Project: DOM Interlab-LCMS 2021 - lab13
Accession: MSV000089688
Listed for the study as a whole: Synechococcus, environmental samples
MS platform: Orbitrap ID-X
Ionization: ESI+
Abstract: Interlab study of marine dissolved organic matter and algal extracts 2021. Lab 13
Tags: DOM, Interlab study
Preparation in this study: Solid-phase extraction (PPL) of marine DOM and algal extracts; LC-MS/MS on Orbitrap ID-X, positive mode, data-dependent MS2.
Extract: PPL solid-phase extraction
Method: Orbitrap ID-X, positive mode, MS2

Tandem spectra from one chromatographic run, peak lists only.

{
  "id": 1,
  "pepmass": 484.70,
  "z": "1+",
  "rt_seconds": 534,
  "productMz": [315.44, 329.46, 343.46, 357.49, 371.52, 375.52, 389.55, 403.54, 407.57, 417.57, 417.60, 435.56, 435.60, 435.63, 449.63, 449.66, 467.65, 484.63],
  "relInt": [26, 35, 27, 42, 31, 46, 57, 42, 37, 57, 42, 26, 100, 42, 61, 49, 60, 52]
}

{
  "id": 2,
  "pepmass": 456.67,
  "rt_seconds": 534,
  "productMz": [301.44, 315.44, 329.46, 343.49, 347.46, 347.49, 361.52, 365.52, 375.52, 379.51, 379.55, 389.55, 407.54, 407.57, 421.60, 439.63, 456.68, 456.76],
  "relInt": [38, 33, 49, 43, 34, 55, 70, 33, 41, 34, 47, 78, 60, 100, 88, 68, 16, 28]
}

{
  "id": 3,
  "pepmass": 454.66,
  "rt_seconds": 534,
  "productMz": [299.42, 317.45, 327.45, 345.48, 359.50, 363.50, 373.50, 377.53, 387.53, 387.56, 405.56, 405.59, 419.59, 419.62, 437.61, 437.65, 454.66],
  "relInt": [32, 32, 37, 51, 58, 34, 34, 55, 52, 35, 100, 40, 60, 55, 86, 32, 36]
}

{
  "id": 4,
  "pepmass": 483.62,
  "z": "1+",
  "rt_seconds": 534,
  "productMz": [85.15, 89.13, 93.16, 119.20, 133.20, 133.23, 141.21, 147.26, 275.47, 375.52, 389.54, 407.57, 417.57, 435.60, 449.63, 449.66, 467.65, 483.62],
  "relInt": [11, 17, 18, 12, 11, 11, 10, 10, 18, 10, 12, 11, 16, 22, 18, 9, 16, 100]
}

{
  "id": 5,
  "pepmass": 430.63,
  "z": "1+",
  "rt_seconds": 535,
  "productMz": [243.34, 275.40, 289.39, 303.42, 317.45, 321.45, 331.45, 335.48, 349.47, 353.51, 363.50, 367.54, 381.50, 381.53, 395.56, 413.59, 430.72],
  "relInt": [28, 35, 32, 54, 29, 46, 35, 61, 41, 55, 71, 30, 32, 100, 64, 46, 14]
}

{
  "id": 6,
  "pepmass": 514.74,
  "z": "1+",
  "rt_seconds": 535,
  "productMz": [373.50, 387.53, 401.56, 405.56, 415.55, 419.59, 433.58, 437.61, 447.61, 447.64, 465.60, 465.64, 465.67, 466.64, 479.67, 479.70, 480.67, 497.70],
  "relInt": [35, 58, 34, 50, 45, 53, 52, 43, 77, 58, 42, 100, 36, 41, 75, 51, 35, 47]
}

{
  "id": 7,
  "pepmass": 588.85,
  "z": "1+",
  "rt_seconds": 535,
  "productMz": [122.22, 153.21, 155.22, 166.29, 173.54, 173.55, 196.33, 403.54, 431.56, 449.59, 481.65, 491.64, 523.70, 556.76, 559.78, 572.96, 573.76, 573.80],
  "relInt": [12, 7, 6, 100, 9, 27, 18, 7, 8, 7, 8, 7, 10, 7, 7, 13, 8, 7]
}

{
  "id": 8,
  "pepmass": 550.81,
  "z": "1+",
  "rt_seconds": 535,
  "productMz": [109.17, 173.54, 441.63, 455.62, 483.65, 483.68, 497.71, 501.67, 502.67, 515.70, 515.74, 516.74, 519.70, 533.73, 533.77, 550.74, 550.78, 550.92],
  "relInt": [27, 100, 34, 55, 31, 30, 27, 70, 33, 60, 48, 36, 30, 61, 38, 68, 79, 55]
}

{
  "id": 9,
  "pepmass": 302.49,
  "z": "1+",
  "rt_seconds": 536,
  "productMz": [115.15, 121.22, 123.20, 135.25, 147.26, 149.21, 157.26, 171.29, 175.29, 189.31, 193.31, 199.31, 207.34, 217.34, 235.37, 253.39, 261.37],
  "relInt": [5, 7, 9, 6, 6, 5, 5, 7, 10, 21, 6, 9, 35, 41, 89, 100, 14]
}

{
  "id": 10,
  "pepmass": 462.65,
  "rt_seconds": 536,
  "productMz": [87.11, 151.14, 265.32, 317.45, 335.48, 363.50, 381.53, 385.55, 395.53, 395.56, 413.57, 431.60, 445.63, 445.66, 462.64, 462.67, 462.71, 462.78],
  "relInt": [69, 48, 89, 45, 39, 36, 36, 47, 36, 56, 41, 52, 82, 38, 52, 100, 54, 39]
}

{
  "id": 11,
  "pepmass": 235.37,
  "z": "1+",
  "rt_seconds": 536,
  "productMz": [55.07, 119.20, 133.23, 147.23, 147.26, 149.21, 151.23, 154.10, 161.26, 173.54, 175.25, 175.29, 189.31, 203.27, 207.34, 217.34, 235.33, 235.37],
  "relInt": [9, 31, 33, 20, 26, 85, 27, 8, 19, 38, 37, 45, 27, 32, 23, 42, 21, 100]
}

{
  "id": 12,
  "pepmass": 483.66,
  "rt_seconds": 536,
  "productMz": [173.54, 329.47, 357.49, 375.52, 385.51, 389.55, 403.54, 407.57, 417.57, 417.60, 421.60, 435.56, 435.60, 435.63, 449.63, 449.66, 467.65, 483.62],
  "relInt": [25, 28, 38, 38, 22, 47, 22, 32, 59, 28, 23, 26, 86, 28, 57, 31, 56, 100]
}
